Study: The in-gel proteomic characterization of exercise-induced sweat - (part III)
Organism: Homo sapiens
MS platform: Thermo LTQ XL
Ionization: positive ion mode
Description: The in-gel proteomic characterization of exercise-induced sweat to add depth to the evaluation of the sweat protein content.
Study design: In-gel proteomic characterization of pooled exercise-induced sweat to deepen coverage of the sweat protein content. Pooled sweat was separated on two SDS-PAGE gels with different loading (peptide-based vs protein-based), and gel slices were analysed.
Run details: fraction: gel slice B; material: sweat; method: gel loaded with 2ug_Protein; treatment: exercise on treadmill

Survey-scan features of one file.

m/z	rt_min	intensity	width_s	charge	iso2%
1585.091	51.23	1.8e4	169	-	-
933.580	51.38	1.8e4	294	-	-
1038.754	51.38	1.7e4	219	-	-
1333.828	51.38	1.6e4	260	-	-
1027.751	51.38	1.5e4	76	-	-
1168.473	51.38	1.5e4	110	2	-
1141.456	51.38	1.4e4	159	-	-
1141.711	51.38	1.2e4	160	-	-
935.483	51.67	1.8e4	101	-	-
1039.535	51.67	1.6e4	50	-	-
1147.243	51.67	1.2e4	68	-	-
933.381	51.81	1.6e4	67	-	-
1536.364	51.81	1.5e4	83	-	-
1115.185	51.81	1.3e4	84	-	-
1155.468	51.95	1.7e4	301	-	-
1540.007	51.95	1.5e4	41	-	-
1155.343	52.08	1.1e4	227	-	-
1333.973	52.22	1.6e4	92	-	-
357.066	52.22	1.1e4	502	-	-
1302.237	52.22	9.7e3	58	-	-
1536.202	52.22	8.7e3	100	-	-
1536.734	52.22	7.7e3	42	-	-
1335.397	52.35	1.6e4	83	-	-
1422.684	52.35	1.4e4	83	3	-
1698.104	52.35	1.3e4	126	-	-
1187.483	52.35	1.2e4	67	-	-
1539.278	52.35	1.1e4	143	-	-
1332.827	52.35	1.1e4	41	-	-
1586.983	52.35	1.0e4	67	-	-
1141.210	52.35	8.9e3	74	-	-
1539.005	52.35	8.6e3	66	-	-
1063.010	52.49	1.8e4	75	2	-
1063.763	52.49	1.4e4	58	-	-
933.481	52.64	1.8e4	100	-	-
1688.604	52.64	1.4e4	58	-	-
1418.677	52.64	1.2e4	34	-	-
1054.983	52.78	9.4e3	66	-	-
1694.215	52.92	1.7e4	84	-	-
1700.611	52.92	7.5e3	66	-	-
504.107	52.92	5.6e3	75	-	-
415.036	53.05	1.8e4	560	-	-
1209.577	53.05	1.2e4	108	-	-
1538.096	53.05	1.0e4	67	-	-
360.027	53.05	5.2e3	59	-	-
1537.732	53.19	1.5e4	101	-	-
1167.726	53.19	1.1e4	58	-	-
1543.463	53.19	1.1e4	75	-	-
430.088	53.19	1.0e4	459	-	-
1260.834	53.19	8.2e3	75	-	-
1141.834	53.19	8.2e3	75	-	-
1147.239	53.19	6.8e3	84	-	-
1187.107	53.33	1.7e4	109	-	-
1696.911	53.33	1.5e4	75	-	-
1186.856	53.33	1.4e4	251	-	-
1537.457	53.33	1.3e4	93	-	-
1027.083	53.33	1.1e4	101	-	-
431.085	53.33	7.2e3	210	-	-
1186.981	53.46	1.6e4	285	-	-
1186.732	53.46	1.2e4	143	-	-
1172.904	53.46	8.3e3	151	-	-
1203.848	53.60	1.9e4	59	-	-
1691.592	53.60	1.5e4	51	-	-
933.681	53.60	1.5e4	344	-	-
1409.592	53.60	1.3e4	84	-	-
1156.096	53.75	1.7e4	59	-	-
1139.206	53.75	1.4e4	59	-	-
1409.675	53.75	1.1e4	59	-	-
1012.962	53.75	7.1e3	110	-	-
1055.318	53.89	1.3e4	200	-	-
1205.329	53.89	1.2e4	76	-	-
933.782	53.89	1.2e4	326	-	-
1207.337	53.89	1.1e4	59	-	-
1055.541	53.89	1.1e4	134	-	-
1204.347	53.89	1.0e4	151	-	-
1539.003	53.89	9.0e3	59	-	-
1333.685	54.04	1.9e4	184	-	-
1203.599	54.04	1.6e4	143	2	-
1599.793	54.04	1.3e4	85	1	-
957.278	54.04	1.1e4	34	-	-
1208.434	54.04	1.1e4	102	-	-
672.942	54.04	1.1e4	68	-	-
1209.077	54.04	1.0e4	93	-	-
1191.089	54.04	1.0e4	59	2	-
1027.196	54.18	1.5e4	143	-	-
1521.069	54.18	1.5e4	42	-	-
1689.613	54.18	1.4e4	84	-	-
1599.463	54.18	1.3e4	75	1	-
1169.100	54.18	1.3e4	42	-	-
1205.586	54.18	1.2e4	84	2	-
1202.845	54.32	1.6e4	92	2	-
956.879	54.32	1.5e4	42	-	-
356.068	54.32	1.4e4	543	-	-
1537.551	54.32	1.3e4	75	-	-
1691.711	54.32	9.7e3	93	-	-
1600.132	54.32	9.3e3	34	-	-
1409.255	54.32	7.7e3	75	-	-
1206.840	54.45	1.4e4	109	-	-
1038.867	54.45	1.1e4	159	-	-
1054.983	54.45	1.1e4	67	-	-
1689.407	54.45	9.9e3	50	-	-
